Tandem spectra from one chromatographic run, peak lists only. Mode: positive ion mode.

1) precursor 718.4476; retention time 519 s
[718.4464,100];[716.4429,6];[715.8623,2];[715.4479,4];[661.3889,2];[660.4400,2];[659.4276,8];[658.4253,25];[656.4086,2];[655.4414,3];[607.3191,4];[606.3316,6];[598.4115,4];[587.3907,2];[585.3203,3];[577.5112,3];[575.4987,2];[548.3052,2];[547.3109,5];[546.3041,14];[487.2909,2];[486.2798,5];[375.1579,2];[374.1628,2];[338.1349,3];[335.1658,4];[334.1655,5];[316.1468,2];[288.1571,2];[270.1466,2];[260.1572,3];[244.1624,2];[242.1601,2];[241.1312,3];[207.9983,4];[195.0024,2]

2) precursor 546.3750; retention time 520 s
[546.3748,100];[544.3595,21];[543.3792,14];[524.9153,8];[505.8238,8];[494.0042,9];[486.3228,8];[436.2576,8];[435.3300,9];[434.2486,22];[432.2393,11];[396.2401,8];[378.2253,26];[377.1964,9];[364.1973,10];[336.1829,15];[322.1686,13];[322.1259,10];[304.1186,8];[276.1574,20];[257.1554,8];[217.1230,16];[191.1887,8];[189.0973,8];[188.1446,14];[175.1350,11];[165.0849,8];[164.9190,8];[159.1201,10];[159.0449,10];[149.1321,9];[135.1195,11];[129.0682,9];[125.0220,9];[121.0986,9];[109.0620,8]

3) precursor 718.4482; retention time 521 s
[718.4486,100];[716.4424,9];[715.4461,5];[660.4283,3];[659.4289,7];[658.4236,27];[657.4211,2];[656.4130,6];[606.3251,11];[600.4122,3];[599.4099,4];[587.4044,2];[577.5334,3];[575.4885,2];[548.3068,4];[547.3027,7];[546.3588,3];[546.3047,17];[544.2910,2];[535.4736,2];[486.2840,10];[446.3185,2];[391.3200,2];[374.1595,3];[352.1705,5];[334.1648,4];[317.1623,2];[306.1683,3];[288.1594,5];[270.1453,3];[268.1139,3];[260.1613,3];[245.1201,2];[243.1418,3];[195.0021,2];[111.0808,2]

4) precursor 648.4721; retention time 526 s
[646.4341,8];[645.4339,4];[645.3683,3];[534.2946,3];[511.4646,4];[510.4585,28];[509.4541,100];[479.2546,4];[475.2837,3];[383.2184,5];[367.2746,4];[358.7634,3];[299.2572,4];[291.2133,4];[285.2426,5];[268.2663,4];[267.1247,3];[255.2521,3];[233.1704,6];[212.2117,5];[211.2063,8];[204.1602,3];[182.8954,3];[175.1331,4];[157.1207,6];[137.1328,4];[123.1162,4];[118.0911,5];[117.0900,7];[115.0761,10];[109.1022,3];[108.0843,9];[99.0825,5];[95.0871,10];[91.0563,3];[79.0651,4]

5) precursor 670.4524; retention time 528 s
[670.4542,100];[668.4160,7];[667.4046,9];[629.4165,6];[623.0401,7];[622.0264,17];[621.4160,6];[607.4302,9];[558.4850,7];[547.4075,7];[531.4314,11];[505.3369,7];[435.2829,8];[387.2372,5];[381.2981,8];[379.2139,8];[365.1362,8];[345.2042,6];[343.1987,8];[331.2042,6];[285.0070,7];[280.1624,6];[277.1571,8];[267.1221,8];[266.1549,6];[262.1457,6];[254.1015,6];[251.1413,6];[234.0722,6];[209.0848,6];[186.1190,5];[149.1419,5];[121.0666,6];[117.0887,8];[115.0713,6];[108.0866,7]

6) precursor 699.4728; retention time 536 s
[699.4735,100];[680.4608,6];[679.4688,3];[655.4290,4];[563.3757,7];[561.4930,4];[561.3603,6];[558.4679,3];[557.4488,5];[536.4660,3];[506.3352,3];[505.3326,11];[447.2919,8];[445.2725,4];[438.7077,3];[429.2831,3];[426.2395,4];[390.9160,3];[390.2540,4];[389.2491,8];[371.2402,5];[351.2549,5];[332.2079,3];[331.2068,6];[313.2006,3];[282.1630,3];[242.1536,4];[164.0070,7];[158.1236,3];[157.1219,4];[157.1039,4];[121.1058,4];[120.9656,6];[117.0900,4];[109.1034,3];[91.1016,3]

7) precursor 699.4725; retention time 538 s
[699.4722,100];[697.4272,2];[691.3450,3];[680.4802,2];[679.4526,4];[656.4246,4];[640.4300,2];[621.4202,4];[564.3733,2];[558.4560,2];[557.4444,7];[535.4639,2];[506.3346,3];[505.3300,3];[449.2994,3];[448.2994,3];[447.2839,7];[406.3334,2];[389.2479,6];[345.7799,2];[337.1768,3];[321.2437,2];[313.1977,4];[312.1611,2];[242.1505,2];[227.1248,2];[186.1285,3];[183.1503,2];[180.8762,2];[163.0783,2];[120.9666,5];[117.0905,6];[102.1001,2];[102.0540,2];[101.1044,2];[101.0724,2]

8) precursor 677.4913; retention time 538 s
[675.5054,8];[537.4764,12];[536.4734,46];[536.3867,4];[535.4697,100];[354.2723,5];[353.2652,9];[351.2492,5];[327.2242,4];[299.2579,5];[280.2598,7];[268.2609,7];[251.1849,4];[237.2202,9];[233.1743,7];[219.2072,5];[211.2004,4];[175.1311,11];[173.0184,5];[162.9104,4];[157.1227,5];[149.1327,4];[139.1103,4];[137.1326,9];[136.1256,5];[135.1147,5];[121.1009,4];[117.0909,15];[115.0744,12];[109.0984,4];[108.1112,4];[108.0855,9];[100.0872,4];[99.0803,4];[97.1012,7];[95.0878,5]

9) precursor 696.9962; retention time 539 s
[621.4078,40];[619.4289,36];[563.3699,45];[545.3622,26];[525.4226,55];[510.4536,28];[509.4554,72];[505.3298,75];[448.2950,32];[447.2889,100];[389.2460,62];[376.6567,23];[337.1722,36];[313.1944,69];[309.1517,27];[305.1976,23];[299.2532,44];[292.3281,28];[291.2191,27];[285.2372,27];[234.1797,32];[233.1686,27];[229.2192,23];[225.2185,35];[215.1606,33];[215.1406,31];[206.1364,24];[186.1248,58];[177.1160,22];[175.1322,26];[164.0072,32];[157.1049,42];[156.1452,23];[120.9628,24];[117.0917,83];[108.0905,23]

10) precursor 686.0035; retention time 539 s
[643.4279,28];[622.4177,17];[621.4109,31];[619.3978,15];[563.3717,71];[549.4804,25];[546.4583,22];[545.4576,34];[545.3829,17];[523.5105,15];[506.3369,18];[505.3304,100];[503.3234,23];[487.3148,16];[447.2920,52];[445.1864,17];[417.2401,20];[407.3197,19];[397.3246,15];[390.2523,27];[389.2476,81];[379.1645,15];[373.1927,15];[335.1950,18];[331.2106,52];[313.1946,31];[255.1543,18];[233.1763,47];[175.1320,61];[173.1152,24];[164.0074,18];[157.1209,31];[120.9666,22];[117.0906,65];[95.0848,20];[81.0317,18]

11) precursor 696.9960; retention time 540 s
[677.4455,36];[637.3873,31];[622.4152,41];[621.4175,51];[564.3694,41];[563.3759,46];[561.3550,28];[526.4268,30];[525.4241,49];[511.4628,52];[510.4590,42];[509.4538,86];[505.3300,73];[449.3085,29];[447.2837,100];[389.2444,63];[371.2172,29];[363.2567,43];[331.2057,38];[329.2135,28];[313.1862,49];[308.2681,32];[286.2555,47];[233.1743,40];[215.1473,38];[211.2062,29];[206.1383,38];[186.1251,50];[161.0565,29];[157.1216,62];[133.0846,32];[117.0923,50];[115.0749,28];[109.1014,45];[99.0791,32];[85.1022,31]

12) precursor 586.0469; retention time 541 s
[586.0465,46];[583.8933,20];[583.5427,14];[559.0117,12];[558.1005,11];[558.0178,100];[475.9941,21];[455.9980,17];[439.3263,13];[413.9772,18];[395.9706,10];[393.9704,16];[376.2170,11];[371.9649,11];[305.2436,18];[292.0087,13];[290.9295,13];[287.2390,15];[268.2013,12];[266.1101,13];[246.9156,11];[241.9403,11];[238.0725,11];[208.9590,11];[204.9756,10];[202.9742,12];[198.0961,10];[190.9027,11];[178.1226,11];[168.0142,13];[163.0733,11];[158.9695,14];[158.9395,14];[149.9681,11];[145.1033,12];[123.9994,13]

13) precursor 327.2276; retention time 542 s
[327.2293,100];[325.3766,8];[313.1734,7];[284.2901,8];[283.8399,9];[283.2040,9];[282.1880,8];[273.1459,8];[265.2472,7];[264.2026,8];[263.2536,8];[242.2434,8];[239.1349,8];[238.8737,8];[224.8764,7];[223.1122,17];[215.0657,9];[204.8527,8];[202.8977,10];[196.9313,8];[175.1533,9];[174.9008,8];[169.1291,9];[165.0516,7];[153.1272,10];[149.1344,7];[147.1192,8];[143.0824,7];[142.9968,7];[137.1464,10];[135.9757,14];[115.9620,8];[113.0946,8];[112.1137,10];[109.1001,9];[95.0867,10]

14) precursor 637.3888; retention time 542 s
[637.3879,27];[635.3706,52];[575.3493,14];[538.3595,13];[525.2656,19];[506.3912,11];[495.4359,17];[465.2503,12];[463.3503,22];[463.0807,11];[385.2227,11];[381.2858,16];[363.2075,11];[361.2970,15];[353.1151,21];[336.1842,16];[327.2268,18];[314.1697,12];[293.1485,15];[292.1583,11];[271.1205,13];[262.1817,22];[253.1322,11];[252.0934,11];[251.1238,12];[251.0907,24];[244.1726,35];[233.0814,14];[226.2287,11];[212.0998,17];[211.0958,100];[210.0840,14];[207.1413,12];[201.1620,12];[193.0813,11];[165.0899,21]

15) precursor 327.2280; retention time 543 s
[327.2271,100];[325.2071,6];[325.1256,9];[291.2789,9];[283.9336,8];[283.2117,7];[280.1747,9];[270.2365,7];[263.0246,7];[261.8943,6];[252.2350,9];[252.1719,8];[251.9194,9];[247.1186,7];[245.8701,7];[243.2127,7];[233.8974,12];[221.1894,7];[215.8506,7];[209.0940,7];[184.2171,7];[182.0813,7];[175.1506,7];[172.1280,7];[171.0760,7];[156.0359,7];[152.0664,6];[151.0558,7];[147.0758,7];[133.1035,8];[132.1027,10];[123.1158,8];[118.9629,7];[102.0901,8];[98.0636,10];[91.0579,8]

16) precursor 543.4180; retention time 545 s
[543.4189,100];[482.3803,14];[477.8251,5];[475.2563,5];[371.2606,7];[370.2574,25];[334.9985,4];[329.1559,5];[318.9440,5];[312.1541,4];[311.2921,5];[310.2151,5];[305.0309,5];[289.2131,5];[285.2682,5];[274.2705,6];[259.1412,5];[258.1335,12];[249.9577,4];[241.8815,5];[221.1569,5];[219.1073,4];[212.1239,7];[198.0766,5];[187.0880,6];[184.8814,4];[183.0634,4];[181.0501,4];[174.0790,5];[165.1639,5];[157.0670,5];[156.0650,16];[138.0557,5];[128.0658,7];[110.0564,4];[93.8830,5]

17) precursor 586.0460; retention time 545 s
[586.0434,35];[584.5402,6];[558.0115,100];[549.4407,7];[496.9971,7];[483.3950,9];[482.3809,19];[475.9885,14];[455.9845,15];[416.9600,7];[406.2333,6];[370.2598,11];[342.2628,7];[331.9459,7];[325.2533,6];[314.2719,6];[314.1133,6];[300.1384,7];[293.1681,6];[291.2483,7];[288.9892,7];[258.1367,7];[245.1509,6];[240.1203,11];[227.9240,7];[216.0834,11];[213.0619,6];[212.1266,11];[210.1099,7];[210.0811,7];[198.0701,13];[193.0923,7];[181.1330,7];[156.0649,15];[147.0782,7];[101.0744,10]

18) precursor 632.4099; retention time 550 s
[632.4069,100];[630.3873,16];[576.3550,8];[573.3871,17];[572.3896,15];[569.4144,8];[520.2806,13];[516.3341,9];[495.4368,9];[461.2788,9];[460.2624,10];[457.2972,8];[377.1891,8];[374.2394,10];[355.0686,8];[344.1869,9];[328.3953,11];[308.1457,18];[305.1792,7];[298.1546,7];[293.1703,18];[290.1339,11];[284.8116,9];[282.1511,7];[266.1349,9];[262.1420,14];[234.1507,8];[223.1270,7];[217.1022,7];[216.1013,11];[215.0988,7];[207.1376,14];[151.9291,7];[124.0923,9];[95.0905,8];[82.9540,8]

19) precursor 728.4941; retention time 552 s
[728.4921,100];[680.4632,3];[679.4615,5];[672.4780,3];[671.4611,3];[649.4721,3];[621.4229,4];[563.3746,4];[511.2334,2];[505.3306,11];[503.3112,3];[448.2957,4];[447.2941,5];[397.2373,2];[389.2505,6];[379.2341,3];[331.2098,3];[325.1384,3];[313.2001,3];[311.1132,6];[292.2159,2];[265.1047,2];[255.1572,3];[251.1344,2];[247.1041,2];[215.1459,2];[187.1260,5];[186.1201,4];[175.1402,3];[166.1277,4];[157.1198,5];[118.0908,2];[117.0905,6];[115.0734,3];[108.0830,7];[87.0427,2]

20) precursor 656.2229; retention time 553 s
[654.4730,39];[629.4787,15];[628.4691,39];[627.4653,100];[576.8872,18];[526.3992,17];[444.2731,17];[442.2773,14];[377.3048,20];[368.2058,17];[355.0679,20];[351.2489,15];[350.1879,14];[340.2107,20];[336.1447,21];[330.1482,15];[327.2280,25];[312.1451,44];[310.1204,16];[285.0071,23];[266.1380,18];[265.0723,21];[244.1279,18];[238.0734,28];[197.0790,15];[182.0901,17];[177.0788,16];[174.1051,14];[156.0756,14];[151.0484,16];[149.0445,19];[119.0452,15];[107.0514,14];[84.0857,14];[83.0844,14];[81.0335,16]

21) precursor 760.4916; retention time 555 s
[760.4933,100];[758.4808,7];[757.4890,4];[729.4162,4];[701.4740,9];[700.4691,15];[698.4581,3];[648.3711,6];[589.3423,4];[588.3482,13];[585.3629,4];[524.4828,4];[523.5348,4];[523.4684,25];[482.3211,3];[476.2613,4];[416.2342,3];[399.1881,3];[362.1627,5];[353.3046,4];[352.2480,4];[303.0755,3];[293.1729,3];[282.1006,3];[270.0628,3];[259.9641,3];[256.9601,6];[237.0672,3];[229.1496,3];[173.1384,3];[170.0918,3];[151.1508,4];[133.0683,3];[123.1164,3];[110.1041,3];[93.0699,4]

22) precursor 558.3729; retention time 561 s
[558.3719,100];[550.1672,8];[501.3759,21];[500.3700,88];[498.3570,18];[449.2650,22];[448.2651,58];[447.2510,14];[446.2500,52];[443.2906,8];[389.2470,26];[388.2443,65];[386.2256,10];[339.2609,8];[336.1378,10];[334.1246,22];[306.1747,11];[305.1677,34];[282.2144,8];[265.1951,10];[255.1358,14];[254.1374,72];[236.1292,53];[234.1133,14];[218.1152,21];[216.1014,8];[208.1317,24];[203.1014,10];[198.0841,12];[197.0812,31];[190.1220,18];[179.0681,11];[172.0809,8];[163.1136,15];[162.1292,11];[136.0520,10]

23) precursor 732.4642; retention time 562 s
[732.4625,100];[730.4429,13];[729.4880,13];[679.4563,11];[673.4443,17];[672.4395,34];[621.4155,8];[612.4131,8];[563.3693,13];[561.3602,8];[560.3168,8];[505.3262,10];[500.2955,12];[447.2860,14];[389.2494,11];[306.1682,9];[304.1624,8];[288.1598,10];[262.1772,9];[260.1615,10];[249.1097,10];[243.1479,8];[242.1543,12];[233.1745,13];[215.1497,10];[207.9962,22];[195.1432,9];[175.1329,21];[166.1276,10];[157.1211,9];[117.0902,18];[115.0761,12];[108.0841,18];[99.0855,8];[95.0847,9];[87.0470,16]

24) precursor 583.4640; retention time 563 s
[563.3511,8];[559.0205,13];[558.0135,100];[494.0584,7];[494.0027,10];[475.9872,15];[458.8341,7];[456.9878,8];[455.9932,8];[393.9762,15];[351.0108,7];[349.1736,7];[343.1786,7];[337.9441,7];[331.9570,12];[327.2269,8];[300.8065,8];[296.1875,12];[294.2067,8];[289.9366,8];[279.1771,7];[254.1423,10];[252.1179,11];[242.8467,7];[241.9492,8];[236.1290,13];[203.1835,7];[202.8748,9];[197.0789,8];[180.1389,7];[175.1320,8];[163.0705,13];[120.0884,7];[117.0926,7];[115.0752,8];[80.9511,9]

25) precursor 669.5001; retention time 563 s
[669.5005,4];[667.4128,8];[623.0253,7];[622.0300,31];[560.3242,5];[526.4763,28];[525.4758,100];[525.3878,5];[524.4697,40];[523.4660,13];[508.4143,4];[465.3342,6];[351.2503,5];[335.1933,5];[300.2578,5];[298.1656,8];[290.1373,5];[280.1564,10];[277.1681,5];[269.2722,5];[268.2631,7];[236.1270,6];[226.2209,7];[217.1167,9];[216.1317,8];[152.1508,7];[124.1251,5];[111.1149,10];[110.1037,8];[109.0992,6];[96.0904,9];[95.0855,6];[85.0654,5];[83.0807,6];[81.0692,4];[80.9744,6]

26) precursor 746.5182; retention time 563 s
[744.4688,18];[738.4973,19];[737.4875,47];[685.4692,43];[680.4596,35];[679.4504,21];[663.4980,31];[622.4147,20];[621.4152,36];[564.3760,29];[563.3823,67];[561.4797,25];[561.3510,24];[506.3288,26];[505.3302,90];[487.3369,19];[487.3106,20];[457.1323,21];[447.2869,100];[407.2950,24];[390.2500,20];[389.2500,68];[371.2390,26];[351.2437,19];[313.1956,59];[291.2121,23];[233.1745,38];[179.0707,19];[175.1331,41];[157.1222,36];[157.1042,33];[118.0993,19];[117.0904,92];[115.0727,39];[108.0856,27];[99.0818,19]

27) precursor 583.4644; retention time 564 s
[562.2665,6];[559.0176,7];[558.0123,100];[475.9931,20];[456.9963,9];[455.9849,13];[393.9699,9];[387.1988,7];[368.2456,13];[331.9511,7];[329.9526,10];[311.9518,7];[301.1548,6];[289.9434,7];[284.0874,6];[272.7744,8];[258.1407,8];[256.1195,8];[254.1343,11];[249.8883,6];[245.9417,6];[238.1076,36];[237.1408,6];[236.1260,19];[210.1096,8];[208.1377,6];[191.1058,6];[190.1178,6];[170.9641,7];[165.0947,6];[163.1137,6];[134.0608,6];[125.9904,6];[123.0802,7];[107.0513,8];[82.0295,6]

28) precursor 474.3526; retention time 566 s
[474.3507,100];[471.3276,5];[433.3694,4];[417.2541,3];[373.1999,3];[372.2712,5];[363.2324,17];[362.2272,39];[361.1952,9];[338.1305,4];[325.1288,4];[307.2146,4];[307.0648,4];[305.8886,4];[296.2491,3];[272.0199,4];[250.1029,5];[241.1892,4];[235.1767,5];[234.9572,4];[232.0944,4];[211.1019,3];[206.1181,4];[195.1137,4];[172.0756,5];[169.1548,4];[164.1027,6];[159.9885,4];[155.0862,3];[150.0702,4];[147.0539,6];[136.0242,4];[132.1025,4];[132.0614,5];[125.0995,3];[121.0597,3]

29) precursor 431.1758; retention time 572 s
[431.1753,100];[429.3733,5];[429.2662,5];[418.1456,6];[416.1473,11];[415.1443,10];[389.1978,5];[383.3286,5];[347.1671,5];[344.9786,5];[327.0816,6];[306.1669,5];[278.0922,5];[253.9899,5];[249.0815,5];[246.1164,6];[224.1315,8];[217.1226,5];[217.0054,5];[215.9555,5];[212.9950,5];[199.9889,6];[195.0110,6];[189.0778,5];[187.1558,5];[183.1125,6];[180.9804,5];[174.1313,5];[149.1342,11];[135.1216,6];[127.1107,5];[120.0645,5];[119.0864,5];[113.1325,6];[107.0884,5];[101.0683,5]

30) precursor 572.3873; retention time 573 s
[572.3872,100];[569.4252,10];[540.0042,9];[513.3696,10];[512.3663,12];[462.2928,24];[461.2944,19];[460.2651,19];[427.2988,15];[400.2449,18];[359.2282,13];[339.2024,12];[332.9494,9];[331.2317,16];[309.2061,16];[288.1199,26];[285.3015,9];[266.1364,14];[248.1269,31];[248.0862,20];[247.1048,9];[245.1662,9];[223.1257,15];[220.1297,12];[220.0927,12];[215.1471,9];[207.0943,13];[202.1178,10];[202.0885,13];[193.1198,20];[177.0855,41];[162.9027,18];[161.1320,9];[114.0872,9];[91.0560,10];[79.0542,11]

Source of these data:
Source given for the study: environmental samples
Instrument: maXis
Preparation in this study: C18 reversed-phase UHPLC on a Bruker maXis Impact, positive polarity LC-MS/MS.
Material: bacterial isolate
Setting: cave
Project: Cave Bacteria Metabolic Profiling
